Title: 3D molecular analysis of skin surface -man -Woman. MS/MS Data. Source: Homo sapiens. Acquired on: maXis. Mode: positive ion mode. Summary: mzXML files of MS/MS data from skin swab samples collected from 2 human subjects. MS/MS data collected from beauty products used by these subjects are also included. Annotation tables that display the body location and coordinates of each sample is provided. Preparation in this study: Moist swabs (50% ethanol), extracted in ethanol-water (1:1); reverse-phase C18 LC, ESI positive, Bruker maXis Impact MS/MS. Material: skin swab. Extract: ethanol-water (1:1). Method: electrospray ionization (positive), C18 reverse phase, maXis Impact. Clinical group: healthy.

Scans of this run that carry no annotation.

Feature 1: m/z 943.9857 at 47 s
274.2469 : 379
299.8657 : 257
438.9308 : 325
482.3890 : 235
493.9677 : 325
498.1213 : 280
610.3635 : 265
696.3508 : 242
732.3297 : 280
943.9866 : 999

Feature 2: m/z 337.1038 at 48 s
195.1742 : 288
244.9916 : 239
261.0986 : 215
264.7843 : 37
331.3280 : 239
335.1939 : 221
337.1002 : 999

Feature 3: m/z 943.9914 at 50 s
416.7506 : 159
428.7819 : 206
474.8080 : 233
520.8789 : 254
526.8602 : 169
579.1595 : 127
647.6370 : 174
740.9342 : 206
812.5046 : 169
943.9846 : 999

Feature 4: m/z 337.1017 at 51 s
125.1289 : 228
195.0185 : 228
199.0190 : 228
233.1535 : 271
237.1211 : 307
263.9623 : 185
299.2246 : 278
301.2939 : 250
316.0211 : 93
337.1045 : 999

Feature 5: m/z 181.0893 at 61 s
97.9676 : 278
121.0373 : 296
135.1677 : 453
139.9647 : 296
141.9592 : 842
147.0480 : 407
156.0440 : 426
156.1378 : 999
159.9695 : 398
181.0927 : 398

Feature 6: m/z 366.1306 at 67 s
117.0870 : 315
217.7559 : 648
220.1237 : 613
223.0568 : 999
233.0881 : 648
234.8005 : 613
250.8297 : 719
271.2848 : 631
316.0069 : 333

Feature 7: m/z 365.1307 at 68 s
95.8711 : 489
181.8354 : 815
243.1010 : 774
259.1757 : 999
266.7668 : 489
282.9837 : 815
285.2886 : 714
315.8831 : 815
325.9841 : 938
335.2011 : 999

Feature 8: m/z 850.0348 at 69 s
245.9333 : 457
329.0347 : 339
339.9364 : 330
456.3161 : 322
614.3367 : 508
651.0190 : 440
686.7866 : 330
709.7112 : 381
727.3113 : 356
807.9861 : 999

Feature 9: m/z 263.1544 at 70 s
109.0668 : 284
123.0800 : 361
173.9672 : 169
176.0578 : 446
203.1110 : 300
241.8890 : 254
242.8526 : 46
246.1390 : 315
248.0099 : 384
261.1101 : 999

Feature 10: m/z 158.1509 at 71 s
97.9695 : 945
121.1073 : 999
127.9790 : 678
131.0823 : 500
140.9482 : 713
141.9563 : 696
144.1539 : 321

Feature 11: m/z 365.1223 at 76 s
135.0449 : 583
153.0968 : 966
214.9744 : 766
237.1821 : 999
315.1121 : 583
321.0756 : 649
325.0178 : 666
331.0233 : 649
363.1181 : 816
363.3002 : 799

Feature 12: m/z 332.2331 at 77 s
149.0585 : 999
188.8146 : 43
202.9408 : 304
296.9871 : 304
324.2253 : 217

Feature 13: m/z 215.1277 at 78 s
103.0231 : 462
109.0605 : 999
177.1661 : 870
197.1476 : 796
213.0789 : 611
213.1051 : 278

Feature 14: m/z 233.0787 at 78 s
101.9532 : 999
115.0392 : 956
194.1188 : 977
213.0063 : 659

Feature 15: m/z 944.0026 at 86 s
336.9196 : 330
436.7479 : 266
675.5306 : 559
685.8329 : 266
742.7661 : 293
762.9444 : 266
817.1857 : 275
827.0584 : 266
829.1891 : 330
943.9946 : 999

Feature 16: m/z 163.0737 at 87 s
103.0494 : 315
105.0328 : 276
113.0180 : 361
117.0568 : 289
123.9449 : 92
142.0753 : 315
143.9963 : 315
145.0251 : 276
163.0771 : 999

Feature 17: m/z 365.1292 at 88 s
151.9734 : 230
261.1177 : 212
262.0480 : 161
264.7841 : 132
268.1011 : 287
279.1829 : 293
329.2334 : 190
344.0257 : 247
352.2700 : 155
365.1339 : 999

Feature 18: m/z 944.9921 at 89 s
332.9455 : 563
336.1163 : 436
549.7585 : 731
560.8600 : 408
702.8511 : 436
761.5265 : 422
791.0547 : 577
816.2981 : 436
858.8510 : 380
944.9905 : 999

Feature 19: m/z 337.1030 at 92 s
140.9697 : 236
168.9247 : 258
171.0084 : 225
193.1386 : 230
195.1075 : 220
223.0985 : 241
245.0009 : 220
275.2100 : 318
317.2005 : 324
337.1000 : 999

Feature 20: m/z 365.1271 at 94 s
183.0991 : 879
201.1418 : 739
203.8438 : 839
207.0933 : 799
251.1672 : 999
273.1305 : 959
282.8466 : 780
300.8657 : 839
320.0641 : 759
334.0399 : 739

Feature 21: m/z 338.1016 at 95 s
123.0802 : 713
151.0157 : 591
233.1050 : 632
251.0000 : 795
251.2934 : 652
291.9090 : 999
319.0998 : 652
319.1710 : 795
320.2706 : 795
336.1968 : 815

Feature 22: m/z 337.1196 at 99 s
125.1445 : 786
188.2109 : 573
226.9110 : 999
248.0541 : 819
277.1151 : 868
295.1861 : 852
295.9971 : 508

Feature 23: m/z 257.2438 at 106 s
103.0716 : 286
107.0866 : 224
149.1333 : 280
163.0755 : 300
184.9186 : 161
186.9296 : 363
234.9834 : 175
239.1456 : 398
255.2906 : 238
257.2405 : 999

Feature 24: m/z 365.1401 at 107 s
205.1301 : 163
224.1819 : 96
232.2517 : 176
233.0805 : 159
257.9722 : 192
270.9866 : 188
287.1439 : 155
323.2193 : 201
326.8723 : 188
365.1358 : 999

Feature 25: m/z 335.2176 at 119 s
98.9708 : 851
125.0909 : 240
261.1112 : 647
281.9064 : 703
317.1682 : 999

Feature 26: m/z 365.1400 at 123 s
103.8937 : 807
127.9656 : 692
181.8165 : 692
192.1191 : 692
303.0964 : 846
321.2150 : 672
335.1719 : 826
335.3541 : 999
363.0198 : 788
363.2853 : 672

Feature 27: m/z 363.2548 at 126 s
106.0389 : 999
115.0158 : 666
163.0743 : 555
179.0682 : 925
199.0583 : 721
259.1501 : 555
288.0013 : 684
341.2480 : 592
342.1752 : 684
355.9068 : 759

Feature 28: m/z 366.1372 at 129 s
152.1525 : 871
171.0602 : 786
237.9551 : 489
281.0681 : 999
289.1335 : 977
297.2890 : 552
303.0892 : 850
306.9511 : 659
330.0499 : 829
355.0283 : 234

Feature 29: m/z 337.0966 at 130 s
140.9649 : 639
230.9462 : 589
245.1286 : 999
248.0509 : 639
263.0059 : 573
266.8936 : 557
283.8918 : 671
335.1170 : 639
335.1829 : 655
335.2196 : 573

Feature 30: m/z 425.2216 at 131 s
153.0305 : 435
245.2190 : 451
283.1680 : 790
295.1894 : 999
321.2044 : 387
333.9124 : 854
358.2048 : 532
361.9400 : 741
405.1709 : 516
423.1132 : 693
